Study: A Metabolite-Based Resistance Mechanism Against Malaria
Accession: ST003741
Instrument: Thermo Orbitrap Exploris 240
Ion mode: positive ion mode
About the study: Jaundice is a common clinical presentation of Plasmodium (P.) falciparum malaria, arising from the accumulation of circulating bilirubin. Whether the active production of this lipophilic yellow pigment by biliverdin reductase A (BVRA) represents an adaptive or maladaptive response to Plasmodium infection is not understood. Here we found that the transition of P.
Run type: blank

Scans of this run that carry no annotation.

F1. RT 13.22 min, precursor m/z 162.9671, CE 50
40.8735 99
46.1748 88
46.9441 87
66.4322 85
79.8658 100

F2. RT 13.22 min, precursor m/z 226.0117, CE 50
55.4393 97
78.0850 94
135.6284 100

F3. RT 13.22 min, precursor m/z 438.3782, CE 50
89.0598 88
202.0732 77
242.7384 78
271.2613 100
286.0221 100

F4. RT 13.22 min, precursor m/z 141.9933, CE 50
67.0363 100
76.0804 90
99.9255 99

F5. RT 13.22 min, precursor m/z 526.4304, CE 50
220.1868 100
220.9153 98

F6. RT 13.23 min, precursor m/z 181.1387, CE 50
52.3380 24
54.3110 27
56.8397 25
61.0588 28
74.0786 100
74.8391 24
131.0781 36
140.3605 28
147.6432 27

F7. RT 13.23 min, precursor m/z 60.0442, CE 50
42.0338 1
43.0178 35
60.0443 100

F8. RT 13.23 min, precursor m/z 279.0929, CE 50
58.6929 58
111.0025 50
165.1304 58
203.2755 44
279.0938 100

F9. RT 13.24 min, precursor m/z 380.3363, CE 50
76.0686 98
117.9289 100
126.1201 80
134.9569 76
237.1575 82
312.1721 86

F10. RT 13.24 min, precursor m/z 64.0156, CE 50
40.3595 100

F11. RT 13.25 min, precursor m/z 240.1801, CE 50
54.3243 63
55.7342 71
60.0987 70
75.3247 60
101.4399 100
149.3275 81

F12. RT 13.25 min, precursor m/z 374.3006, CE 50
70.2184 93
87.9850 85
137.2502 100
150.5972 90
216.7737 94

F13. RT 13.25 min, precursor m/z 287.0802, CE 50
177.0679 100
180.0804 77
227.9739 44
265.7971 52

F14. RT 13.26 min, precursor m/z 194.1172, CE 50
58.0649 30
107.0493 22
135.0438 100
194.1170 58

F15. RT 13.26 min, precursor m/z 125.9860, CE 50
54.1753 69
84.9600 100
113.7069 59

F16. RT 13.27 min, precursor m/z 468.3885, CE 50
53.0314 89
79.9107 93
102.0931 90
122.9707 86
127.9416 87
159.8623 88
174.8686 89
197.7987 100
205.9453 82
231.2855 97
291.7416 92
294.0681 89
309.9745 81
313.2267 90
331.0943 90
335.7302 86
385.8454 96
400.4311 94
403.1725 99
406.7386 98
412.0664 99
423.6733 94
424.0520 83
428.2077 82
445.7679 89
454.5562 91
456.6959 97
464.3527 81

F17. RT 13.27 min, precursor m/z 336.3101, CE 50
58.8943 74
62.0638 98
64.1167 100
96.3841 83
108.0323 96

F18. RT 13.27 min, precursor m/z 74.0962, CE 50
46.0650 10
74.0963 100

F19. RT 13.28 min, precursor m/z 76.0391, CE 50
50.1810 40
71.9031 42
76.0393 100

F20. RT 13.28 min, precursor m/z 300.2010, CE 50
66.5317 80
70.2596 100
79.5743 89
198.7737 83

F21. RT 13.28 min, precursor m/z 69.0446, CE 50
45.2900 10
69.0447 100

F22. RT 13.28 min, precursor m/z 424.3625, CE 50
52.9338 78
68.0779 85
246.7242 100
371.2840 90
402.9341 92

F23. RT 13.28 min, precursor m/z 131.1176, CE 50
57.0698 32
131.1179 100

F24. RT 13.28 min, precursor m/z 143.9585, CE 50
66.8097 37
72.0810 100
77.1879 36
85.1963 32
90.3687 34
96.3172 35

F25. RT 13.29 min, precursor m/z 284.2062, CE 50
141.0672 100
196.8791 84

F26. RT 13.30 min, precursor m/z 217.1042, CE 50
49.9643 100
86.0687 89
94.8936 88
146.0577 81
182.0169 91
187.2351 88
210.0192 83

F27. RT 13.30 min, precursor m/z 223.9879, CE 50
59.3531 68
62.2699 100
67.0328 77
90.1760 87
94.4716 93
94.4797 98
103.1586 90
123.9950 79
133.8685 70
150.4951 70
150.5971 75

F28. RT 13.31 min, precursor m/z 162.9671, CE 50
41.8141 91
87.4406 81
95.1986 100

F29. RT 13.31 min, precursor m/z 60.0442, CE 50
42.0338 2
43.0178 36
60.0443 100

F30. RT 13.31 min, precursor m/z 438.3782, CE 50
89.0599 100
95.0808 74
97.0622 73
415.8281 83
